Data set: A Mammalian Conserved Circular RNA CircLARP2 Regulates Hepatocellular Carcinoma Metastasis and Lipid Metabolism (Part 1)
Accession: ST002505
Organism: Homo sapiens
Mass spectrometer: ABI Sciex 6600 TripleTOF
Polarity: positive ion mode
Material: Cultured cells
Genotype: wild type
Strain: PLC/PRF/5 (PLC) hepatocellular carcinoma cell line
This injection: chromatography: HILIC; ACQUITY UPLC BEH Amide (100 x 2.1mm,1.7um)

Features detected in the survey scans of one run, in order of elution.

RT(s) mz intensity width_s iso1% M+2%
237 111.090 2.3e3 11 - -
238 149.021 3.1e3 10 - -
239 294.059 1.2e4 4 15 -
239 278.085 1.1e4 6 - -
239 605.300 4.3e3 5 38 -
239 498.279 4.0e3 4 23 -
239 363.287 3.6e3 4 28 -
239 226.069 3.2e3 4 - -
239 204.084 2.8e3 4 - -
240 132.101 1.2e4 5 9 -
240 217.064 1.0e4 4 12 -
240 605.305 4.7e3 4 34 -
240 607.318 3.7e3 4 30 -
240 203.082 3.5e3 7 - -
240 176.037 3.5e3 6 - -
240 365.302 3.3e3 4 - -
240 496.263 2.8e3 5 25 -
240 86.096 2.6e3 6 - -
240 293.115 1.8e4 5 - -
240 176.035 3.4e3 7 - -
240 114.036 2.9e3 5 - -
240 645.295 2.4e3 4 35 -
240 164.074 2.4e3 5 - -
241 260.075 1.7e4 4 10 -
241 130.049 8.5e3 4 - -
241 623.313 8.4e3 4 32 -
241 261.144 6.8e3 6 13 -
241 603.289 6.0e3 3 - -
241 160.042 5.8e3 5 9 -
241 163.043 5.7e3 5 - -
241 118.085 3.6e3 8 - -
241 361.272 3.4e3 3 - -
241 172.095 3.1e3 5 - -
241 178.052 3.0e3 5 - -
241 176.073 2.4e3 5 - -
242 244.062 2.3e4 4 - -
242 601.332 9.5e3 4 35 -
242 180.068 9.2e3 4 - -
242 215.048 7.5e3 5 - -
242 204.068 6.2e3 3 - -
242 621.299 6.0e3 5 28 -
242 220.083 5.5e3 7 - -
242 639.285 4.9e3 4 22 13
242 174.113 4.1e3 8 - -
242 223.079 3.8e3 5 - -
242 117.037 3.6e3 4 - -
242 565.309 3.5e3 4 56 16
242 169.060 2.5e3 4 - -
242 661.267 2.5e3 5 27 -
242 245.062 2.4e3 4 - -
243 581.307 1.7e4 3 29 -
243 599.315 6.7e3 3 31 -
243 326.144 4.7e3 6 19 -
243 335.073 2.8e3 5 - -
243 563.293 2.3e3 3 - -
244 244.153 1.7e4 4 20 -
244 339.288 1.4e4 4 25 -
244 637.269 5.4e3 3 31 -
244 263.142 3.0e3 8 - -
244 288.908 2.8e3 5 - -
244 84.910 3.7e3 6 - -
244 297.990 3.5e3 4 - -
245 155.973 6.2e3 6 - -
246 166.949 6.9e3 3 - -
246 555.289 2.8e3 4 - -
246 313.272 2.6e3 4 - -
246 611.257 2.3e3 4 - -
247 502.991 3.8e3 5 - -
247 317.112 2.5e3 7 - -
248 226.023 1.6e4 6 10 10
248 271.110 1.5e4 6 - -
248 632.091 1.4e4 4 25 31
248 77.038 1.3e4 5 - -
248 173.079 1.2e4 4 - -
248 131.048 1.1e4 6 17 -
248 518.963 8.9e3 6 22 71
248 107.048 6.0e3 6 - -
248 91.053 5.8e3 6 - -
248 79.054 5.4e3 6 - -
248 429.058 5.2e3 5 - -
248 119.713 3.9e3 6 - -
248 77.012 3.5e3 6 - -
248 265.034 3.3e3 6 - -
249 243.051 2.3e4 5 16 15
249 149.059 1.8e4 5 14 -
249 159.090 1.2e4 5 - -
249 671.100 6.9e3 4 49 -
249 851.094 6.8e3 4 56 61
249 500.994 6.8e3 4 - -
249 890.107 6.6e3 3 - -
249 557.970 6.0e3 4 - -
249 676.178 5.9e3 3 47 -
249 1093.138 5.5e3 3 - -
249 1054.126 5.0e3 3 - -
249 117.056 4.3e3 5 - -
249 244.075 4.0e3 4 - -
249 691.069 3.8e3 3 - -
249 102.045 3.7e3 6 - -
249 93.069 3.6e3 5 - -
249 929.119 3.6e3 3 49 -
